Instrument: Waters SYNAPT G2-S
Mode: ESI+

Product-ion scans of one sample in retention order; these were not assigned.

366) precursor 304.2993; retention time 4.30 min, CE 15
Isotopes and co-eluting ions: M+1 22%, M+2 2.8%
102.094 3
133.091 3
166.059 3
173.085 2
176.109 3
188.072 2
191.092 2
196.040 2
202.084 3
211.113 2
212.237 100
213.240 18
213.249 2
222.051 2
222.945 4
248.990 3
262.182 3
272.018 2
304.299 69

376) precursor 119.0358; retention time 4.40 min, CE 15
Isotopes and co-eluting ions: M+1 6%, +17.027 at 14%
105.072 27
119.033 100
119.039 18

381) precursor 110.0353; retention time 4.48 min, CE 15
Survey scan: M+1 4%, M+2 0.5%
106.613 100

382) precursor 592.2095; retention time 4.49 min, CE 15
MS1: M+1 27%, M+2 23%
104.109 1
127.033 1
185.097 2
185.102 1
201.102 1
278.184 1
384.194 1
459.239 1
532.247 1
533.262 1
552.308 5
592.209 100

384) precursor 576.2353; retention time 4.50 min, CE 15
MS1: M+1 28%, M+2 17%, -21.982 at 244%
104.107 1
184.076 1
265.072 1
520.485 1
521.199 1
576.235 100

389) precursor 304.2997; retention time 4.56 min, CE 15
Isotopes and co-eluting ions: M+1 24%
117.075 2
119.088 3
135.882 2
151.085 2
158.101 3
172.016 2
172.114 3
174.993 3
176.934 3
185.136 4
212.126 3
212.237 100
213.243 13
218.088 4
233.097 4
246.218 3
250.968 4
262.186 4
267.004 6
272.165 4
286.978 3
304.298 71

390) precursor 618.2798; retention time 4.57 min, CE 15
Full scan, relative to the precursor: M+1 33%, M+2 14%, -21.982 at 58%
177.007 3
190.014 3
190.020 4
233.037 3
257.089 6
291.078 3
363.099 6
457.211 3
515.217 15
516.229 4
517.216 4
531.211 100
532.214 27
533.212 8
618.278 76

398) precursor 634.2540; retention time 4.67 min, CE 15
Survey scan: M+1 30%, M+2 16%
531.190 19
532.193 5
533.188 2
547.186 100
548.189 29
549.186 15
550.190 3
575.180 2
634.253 34

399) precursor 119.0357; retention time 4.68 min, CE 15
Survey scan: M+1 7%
116.548 31
116.587 38
119.035 100

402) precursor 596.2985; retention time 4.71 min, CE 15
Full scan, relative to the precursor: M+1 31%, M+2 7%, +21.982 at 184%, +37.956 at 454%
126.025 17
127.034 13
152.039 9
185.097 100
185.102 39
186.097 8
196.148 8
198.105 37
201.103 18
210.107 18
210.162 10
211.112 19
212.116 10
236.173 12
278.187 29
279.188 8
298.157 8
312.173 13
384.196 18
552.308 94
553.312 35
596.297 24

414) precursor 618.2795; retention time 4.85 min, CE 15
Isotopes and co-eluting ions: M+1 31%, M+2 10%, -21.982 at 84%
105.072 2
171.116 3
174.031 7
177.007 2
193.085 3
233.034 3
264.075 3
269.222 3
269.229 3
291.078 2
361.272 7
363.101 5
509.151 3
515.197 3
515.218 22
516.219 6
531.212 100
532.206 11
532.219 16
533.205 10
559.212 5
618.280 92

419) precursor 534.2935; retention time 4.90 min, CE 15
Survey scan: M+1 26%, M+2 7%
104.108 100
110.049 10
147.066 20
148.005 31
184.070 21
281.050 91
282.055 16
283.258 14
299.059 12
359.240 12
395.253 18
413.263 14
475.201 12
475.221 67
476.224 10
477.231 17
484.237 19
484.251 32
502.243 14
502.254 16
520.266 13
534.294 77

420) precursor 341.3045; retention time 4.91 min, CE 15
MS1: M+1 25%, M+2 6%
119.894 23
121.099 3
122.071 4
128.074 3
133.075 3
153.095 3
164.156 3
171.112 3
185.111 3
205.169 6
227.154 4
240.232 100
240.254 4
241.236 21
254.927 5
296.289 4
297.299 3
324.987 4
325.981 3
326.972 3
327.123 3
341.302 12

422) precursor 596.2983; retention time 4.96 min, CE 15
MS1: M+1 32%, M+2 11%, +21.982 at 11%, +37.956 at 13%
126.025 13
127.033 16
185.098 100
186.098 9
186.104 14
196.147 6
198.106 23
201.102 7
210.106 9
211.113 10
212.122 7
224.121 7
236.176 8
278.185 13
298.156 6
354.184 5
356.198 6
384.193 17
552.309 73
553.309 24
554.314 7
596.299 21

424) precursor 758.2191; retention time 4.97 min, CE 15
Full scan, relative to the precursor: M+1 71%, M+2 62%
124.999 7
147.066 32
149.046 7
184.074 81
207.032 29
221.085 36
266.999 13
281.051 100
282.051 24
283.047 10
324.989 7
326.963 21
341.017 48
342.017 7
343.015 8
355.069 15
356.070 9
415.038 10
429.086 12
430.085 7
503.101 8
758.218 10

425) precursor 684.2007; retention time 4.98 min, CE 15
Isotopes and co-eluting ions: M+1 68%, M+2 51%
147.066 26
207.030 16
207.036 17
221.085 45
266.997 30
268.000 6
281.049 17
281.057 8
282.051 9
324.987 10
341.017 100
342.017 37
343.013 25
355.069 39
356.072 9
400.986 11
429.084 35
429.094 19
430.087 19
431.089 7
432.084 5
684.197 12

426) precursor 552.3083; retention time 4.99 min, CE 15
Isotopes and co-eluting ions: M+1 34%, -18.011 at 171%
104.107 12
125.003 6
126.025 8
127.032 15
184.072 23
185.098 85
186.105 13
198.103 8
210.106 9
210.158 5
278.190 7
384.197 17
411.224 12
411.230 6
429.240 14
500.212 6
500.226 10
501.217 6
518.236 10
536.237 11
536.250 9
552.307 100

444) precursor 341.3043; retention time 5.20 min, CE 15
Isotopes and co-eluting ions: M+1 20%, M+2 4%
119.086 3
122.101 2
123.118 3
126.026 3
133.086 3
139.075 2
142.063 3
154.122 3
174.104 3
183.173 3
184.073 3
198.131 3
199.075 3
226.215 6
240.233 100
241.234 19
256.110 3
268.118 3
269.085 3
279.112 3
298.299 3
341.309 16

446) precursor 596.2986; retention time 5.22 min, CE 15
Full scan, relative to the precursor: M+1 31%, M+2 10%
126.025 15
127.033 18
185.098 100
186.098 4
186.104 14
187.094 4
196.145 5
198.104 8
198.110 5
201.103 3
210.106 8
210.161 6
211.113 10
278.186 9
354.183 5
384.194 15
385.197 4
552.307 68
553.313 25
554.312 9
596.296 11
596.307 4

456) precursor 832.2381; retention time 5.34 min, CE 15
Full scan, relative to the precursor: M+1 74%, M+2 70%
147.066 19
184.074 18
207.033 20
221.080 16
221.085 39
222.084 11
266.999 32
267.999 8
281.049 64
282.049 22
326.967 21
341.016 42
355.069 100
356.064 15
356.071 25
357.065 11
357.073 10
400.985 12
415.036 14
429.091 8
832.233 11
832.248 7

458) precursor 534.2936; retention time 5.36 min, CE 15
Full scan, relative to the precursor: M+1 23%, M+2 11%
104.108 100
105.109 3
105.113 2
147.068 4
148.003 6
184.072 7
200.052 5
265.015 2
281.050 21
313.277 10
326.966 6
395.248 3
413.266 8
431.185 3
475.216 55
475.227 40
476.227 21
477.214 3
477.228 8
484.253 5
502.261 5
534.292 52

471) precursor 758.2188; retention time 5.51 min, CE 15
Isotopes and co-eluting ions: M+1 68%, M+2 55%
147.065 24
184.074 34
207.033 18
221.085 34
266.999 11
281.051 100
282.049 16
282.058 6
283.047 7
326.966 10
327.965 5
341.018 44
343.016 11
355.071 18
415.031 11
415.041 7
417.032 8
429.087 13
430.089 6
503.103 8
504.107 6
758.216 10

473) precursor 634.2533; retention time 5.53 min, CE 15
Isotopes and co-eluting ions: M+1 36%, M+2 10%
184.076 3
302.966 2
477.245 3
510.449 2
531.190 28
532.189 6
533.195 3
547.185 100
547.219 2
547.819 2
548.186 31
548.202 8
548.528 2
549.172 4
549.186 13
549.201 6
568.182 3
575.177 3
576.181 2
576.222 2
616.416 3
634.254 48

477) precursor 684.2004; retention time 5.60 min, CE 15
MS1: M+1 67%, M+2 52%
147.066 40
207.034 44
221.087 47
222.083 13
223.081 9
266.999 40
268.002 12
281.050 30
282.048 11
324.989 9
341.018 100
342.020 19
343.017 23
355.072 41
357.071 9
359.027 8
400.983 11
429.078 13
429.089 56
430.089 23
431.082 14
608.304 8

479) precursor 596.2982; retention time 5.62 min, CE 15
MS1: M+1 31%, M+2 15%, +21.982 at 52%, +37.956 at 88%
126.025 22
127.033 20
155.010 13
184.072 9
185.099 100
186.098 15
186.104 18
198.103 13
210.105 9
224.120 7
278.181 7
339.291 14
341.305 35
384.192 16
520.246 6
534.299 6
552.299 29
552.311 46
553.310 32
554.303 10
596.290 14
596.305 11

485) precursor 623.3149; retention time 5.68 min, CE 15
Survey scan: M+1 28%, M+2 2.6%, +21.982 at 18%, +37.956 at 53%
155.009 4
176.994 4
184.073 3
195.002 3
212.105 3
265.007 18
269.227 4
270.229 5
271.235 3
283.019 40
301.015 6
341.304 37
342.309 5
362.274 7
363.279 3
443.253 53
444.245 5
444.255 8
461.267 14
462.262 4
605.306 3
623.314 100

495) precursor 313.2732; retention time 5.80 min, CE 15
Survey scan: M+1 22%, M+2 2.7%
109.103 4
112.022 5
121.011 10
133.054 7
138.037 6
140.017 100
141.020 11
142.013 7
149.006 18
150.010 2
166.032 56
167.019 3
167.034 7
168.027 5
173.031 2
175.079 3
182.027 5
208.043 25
209.047 4
211.090 2
239.107 3
313.273 5

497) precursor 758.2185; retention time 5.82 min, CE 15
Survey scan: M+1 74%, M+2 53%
147.067 19
184.074 30
207.031 15
207.036 10
221.085 34
222.084 8
266.999 16
281.050 100
282.052 22
283.050 12
326.963 14
341.018 43
342.019 20
343.020 7
355.066 9
355.072 10
415.036 13
429.092 8
430.089 7
503.101 9
505.102 7
758.224 9

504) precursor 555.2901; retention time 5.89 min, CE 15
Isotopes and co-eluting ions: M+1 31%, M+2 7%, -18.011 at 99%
104.108 3
105.069 3
109.028 4
117.073 3
155.010 89
156.015 9
157.102 4
221.229 3
239.238 4
313.273 100
314.276 21
317.057 11
375.131 3
376.126 3
388.401 3
393.237 3
438.235 3
468.171 3
484.258 4
500.221 4
536.238 3
555.293 6

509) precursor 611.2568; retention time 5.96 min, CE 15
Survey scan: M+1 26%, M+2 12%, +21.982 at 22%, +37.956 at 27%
147.064 10
147.068 8
185.102 8
221.084 16
255.234 7
266.999 19
267.997 11
268.997 16
281.049 27
282.050 22
313.274 16
355.057 7
355.068 42
356.063 10
356.071 26
357.071 10
388.956 6
401.990 11
432.190 6
497.155 7
537.594 7
611.256 100

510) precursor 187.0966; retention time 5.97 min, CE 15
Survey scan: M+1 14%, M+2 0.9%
106.067 83
121.012 51
134.097 97
135.119 43
143.060 57
143.073 66
144.081 74
148.094 43
148.102 63
149.008 100
149.107 74
158.001 89
158.096 40
160.075 49
160.112 74
170.072 69

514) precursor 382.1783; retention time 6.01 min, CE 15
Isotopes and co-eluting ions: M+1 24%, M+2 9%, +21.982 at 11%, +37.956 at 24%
100.021 23
113.020 3
125.018 14
126.025 32
127.034 32
135.079 3
146.029 13
179.059 4
184.091 7
185.098 100
186.098 6
186.105 17
186.112 3
187.093 5
187.109 4
237.103 3
271.283 3
279.114 5
338.189 30
339.190 5
339.197 3
341.016 4

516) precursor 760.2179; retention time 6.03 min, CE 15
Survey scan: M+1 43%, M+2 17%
147.066 37
148.063 10
149.047 9
149.063 9
184.073 42
207.027 10
207.034 9
221.085 27
223.083 13
266.996 13
281.050 100
282.050 30
282.058 12
283.046 36
341.016 33
342.014 32
343.016 15
355.071 12
416.033 16
417.029 10
429.085 9
504.108 19

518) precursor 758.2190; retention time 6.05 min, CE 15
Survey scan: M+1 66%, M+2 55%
147.066 25
149.045 7
184.073 22
207.032 23
221.085 44
222.085 9
281.050 100
282.050 19
283.049 16
326.961 7
326.970 12
341.012 20
341.020 23
342.017 15
343.015 8
355.068 22
415.036 14
429.079 8
430.085 8
503.110 7
504.110 7
758.214 11

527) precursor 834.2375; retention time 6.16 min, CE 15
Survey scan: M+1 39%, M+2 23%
147.064 24
184.073 23
207.034 25
221.086 59
222.085 18
268.998 14
281.050 93
282.048 51
282.058 14
283.048 31
314.348 16
326.965 18
341.016 37
342.014 12
355.067 100
355.078 41
356.070 83
357.064 34
357.072 23
358.067 19
597.204 13
834.243 17

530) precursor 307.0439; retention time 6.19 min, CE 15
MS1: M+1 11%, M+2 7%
110.866 45
132.988 65
149.083 38
152.003 58
166.125 42
170.082 70
172.081 39
175.002 40
180.162 39
185.136 56
197.952 48
207.059 72
216.126 39
246.105 45
253.159 74
254.137 55
262.179 100
264.188 46
272.154 43
273.171 40
278.163 74
288.154 54

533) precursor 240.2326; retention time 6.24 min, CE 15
112.073 77
115.053 89
122.093 71
126.092 53
128.063 69
130.144 46
137.049 52
150.112 71
154.066 52
155.086 76
156.079 100
180.083 83
185.134 64
194.066 64
195.093 79
196.112 89
197.113 57
199.070 60
214.082 57
221.168 55
223.148 72
240.232 79

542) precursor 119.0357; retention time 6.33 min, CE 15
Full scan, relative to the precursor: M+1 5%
101.941 16
103.053 13
106.094 15
111.095 44
112.925 14
119.036 100

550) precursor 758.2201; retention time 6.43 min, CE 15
147.067 23
149.045 8
184.072 39
207.033 24
221.084 34
266.999 25
281.050 100
281.056 39
282.051 31
283.050 19
326.962 14
327.966 8
341.017 65
342.020 14
355.063 11
355.073 18
415.034 12
415.042 8
429.090 10
430.086 11
503.110 9
758.218 8

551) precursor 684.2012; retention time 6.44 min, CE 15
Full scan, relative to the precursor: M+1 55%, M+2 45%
147.066 22
147.072 11
149.045 9
184.073 7
207.033 55
221.085 48
265.028 7
266.998 53
268.000 12
281.049 22
282.054 7
324.985 20
341.016 100
342.019 28
343.016 22
355.071 30
356.071 11
400.985 10
429.087 50
430.088 27
431.083 13
684.199 9

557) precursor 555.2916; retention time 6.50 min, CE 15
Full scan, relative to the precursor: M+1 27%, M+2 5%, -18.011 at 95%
155.010 21
159.028 100
159.071 3
291.070 52
311.032 3
313.273 37
314.277 9
555.297 2

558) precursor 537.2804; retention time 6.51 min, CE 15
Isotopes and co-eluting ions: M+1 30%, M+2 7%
117.073 6
124.126 7
137.047 100
138.049 12
149.098 6
155.013 6
185.098 6
221.084 10
282.055 17
282.275 12
313.270 26
313.280 14
314.283 5
319.003 9
366.789 14
401.263 6
412.229 6
456.317 6
478.108 5
481.248 11
481.260 6
496.357 7

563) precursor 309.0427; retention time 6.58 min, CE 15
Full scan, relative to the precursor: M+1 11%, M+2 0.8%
108.044 100
129.071 76
136.081 44
151.037 40
152.071 73
153.069 43
165.112 38
180.968 67
181.011 75
182.924 41
195.093 59
202.110 40
209.073 54
221.201 51
225.116 48
253.194 48
262.179 39
262.192 41
266.188 38
275.178 80
282.152 43
292.149 48

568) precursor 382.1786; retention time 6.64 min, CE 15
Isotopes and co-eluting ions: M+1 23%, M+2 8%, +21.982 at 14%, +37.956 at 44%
125.017 6
126.025 33
127.033 10
157.068 3
170.074 4
185.098 100
186.102 9
187.098 2
338.183 2

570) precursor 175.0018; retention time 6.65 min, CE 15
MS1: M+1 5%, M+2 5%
107.035 100
112.021 5
118.053 8
127.054 4
134.013 4
134.046 36
135.033 5
160.095 4
161.110 4
163.101 6

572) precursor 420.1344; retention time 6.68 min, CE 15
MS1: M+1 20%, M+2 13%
109.114 5
163.981 8
174.103 4
179.974 4
207.970 27
208.033 9
209.972 8
223.054 50
224.059 6
225.050 6
236.990 3
267.044 15
271.050 4
333.066 100
334.069 6
335.063 15
349.764 4
357.262 5
361.062 5
362.059 4
362.231 4
420.133 10

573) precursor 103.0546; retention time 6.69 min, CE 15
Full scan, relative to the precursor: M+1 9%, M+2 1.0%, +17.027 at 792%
103.056 100

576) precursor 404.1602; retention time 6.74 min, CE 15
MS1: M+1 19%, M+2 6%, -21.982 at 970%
105.069 3
133.063 3
148.007 23
149.018 5
164.001 18
165.011 9
166.087 2
175.074 3
176.076 2
191.997 31
192.056 34
207.080 31
251.070 9
252.081 3
259.089 3
271.087 3
301.096 6
317.093 100
318.094 16
349.178 14
349.189 12
404.163 10

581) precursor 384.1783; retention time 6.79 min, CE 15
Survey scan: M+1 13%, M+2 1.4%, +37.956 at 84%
100.016 3
101.010 5
125.017 12
126.025 45
127.014 5
127.022 5
127.026 19
127.031 17
128.021 27
128.036 5
145.024 3
157.066 2
158.071 4
159.065 3
170.075 4
185.099 100
186.101 98
187.094 85
188.096 8
188.104 3
339.194 6
340.191 3

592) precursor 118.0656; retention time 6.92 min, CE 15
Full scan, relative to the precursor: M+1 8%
103.053 83
103.057 75
118.066 100

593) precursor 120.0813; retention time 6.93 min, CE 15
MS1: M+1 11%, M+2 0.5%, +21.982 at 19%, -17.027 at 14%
103.055 100
103.060 55
118.062 33
120.081 83

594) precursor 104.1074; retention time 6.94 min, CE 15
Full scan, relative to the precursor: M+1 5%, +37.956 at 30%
104.107 100

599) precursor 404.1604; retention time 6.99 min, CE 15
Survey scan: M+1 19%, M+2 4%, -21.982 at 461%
148.001 7
148.008 28
149.015 5
164.000 20
164.005 24
165.009 16
176.079 5
187.113 4
191.996 16
192.057 17
207.081 40
208.082 4
251.067 4
271.085 11
272.095 6
299.085 6
301.099 31
302.102 7
317.091 100
317.097 36
318.095 19
404.166 9

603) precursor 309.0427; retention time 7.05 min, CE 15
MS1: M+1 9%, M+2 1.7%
100.079 50
112.113 44
130.065 54
136.930 69
143.075 49
149.096 98
154.075 46
167.120 49
170.072 57
173.085 48
177.001 58
182.017 57
185.100 46
190.145 51
191.022 46
194.152 100
205.174 57
222.110 48
269.161 56
280.202 51
293.056 48
293.193 54

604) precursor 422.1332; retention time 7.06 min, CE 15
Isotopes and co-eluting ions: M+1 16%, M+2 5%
140.143 11
143.840 8
152.145 7
164.979 7
181.976 17
191.052 8
209.029 7
209.966 17
209.971 11
225.048 13
225.056 12
269.045 7
311.025 8
333.065 11
334.065 26
334.074 17
335.065 100
335.077 17
336.066 18
337.056 8
378.221 10
422.128 21

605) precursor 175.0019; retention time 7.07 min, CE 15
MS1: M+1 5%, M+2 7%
106.068 12
107.035 100
107.086 26
116.073 14
134.052 12
135.068 21
137.043 15
152.068 17
158.095 13
162.041 28
162.046 9
163.100 14

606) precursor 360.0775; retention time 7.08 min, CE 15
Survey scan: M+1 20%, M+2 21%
108.012 13
120.082 10
122.002 12
122.028 20
147.985 15
153.025 10
170.051 10
190.986 100
191.049 12
193.006 9
208.997 31
268.297 30
269.305 13
272.303 10
273.008 27
286.042 66
288.038 13
301.132 8
301.142 17
304.070 11
305.057 9
322.083 65

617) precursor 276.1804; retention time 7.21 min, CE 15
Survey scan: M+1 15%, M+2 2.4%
108.012 3
112.110 3
115.057 2
125.020 5
128.063 5
129.069 4
133.020 3
144.102 4
149.114 4
154.078 6
171.036 10
173.049 5
173.054 13
175.012 3
183.035 7
191.125 2
191.130 2
201.047 100
202.051 9
205.117 2
219.059 4
235.034 3

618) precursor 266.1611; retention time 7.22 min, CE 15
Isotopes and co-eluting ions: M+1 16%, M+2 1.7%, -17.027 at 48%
109.075 10
113.021 6
122.072 100
123.078 47
137.047 8
147.070 8
148.085 7
150.085 5
173.179 5
176.109 9
194.078 7
209.137 20
209.142 9
220.124 5
227.093 9
237.131 6
237.136 20
249.132 5
249.138 6
249.144 7
250.136 8
252.948 5

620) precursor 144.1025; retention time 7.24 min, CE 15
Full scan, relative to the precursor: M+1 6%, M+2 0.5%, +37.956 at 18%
102.055 2
128.072 1
144.102 100

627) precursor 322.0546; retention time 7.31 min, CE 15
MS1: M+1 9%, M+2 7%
166.081 2
166.085 5
180.101 11
182.058 100
183.061 5

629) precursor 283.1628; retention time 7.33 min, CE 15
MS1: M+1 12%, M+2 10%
110.035 3
135.031 12
140.069 29
144.102 14
152.057 23
166.084 100
167.087 7

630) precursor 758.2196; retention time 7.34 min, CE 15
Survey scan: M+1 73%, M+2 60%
136.076 6
147.064 20
147.068 15
184.074 43
207.031 18
221.085 40
223.089 6
281.050 100
282.050 15
282.057 20
283.052 23
326.965 8
341.017 46
341.023 17
342.016 7
343.016 12
355.069 13
357.064 13
417.036 12
503.097 8
503.109 13
504.107 9
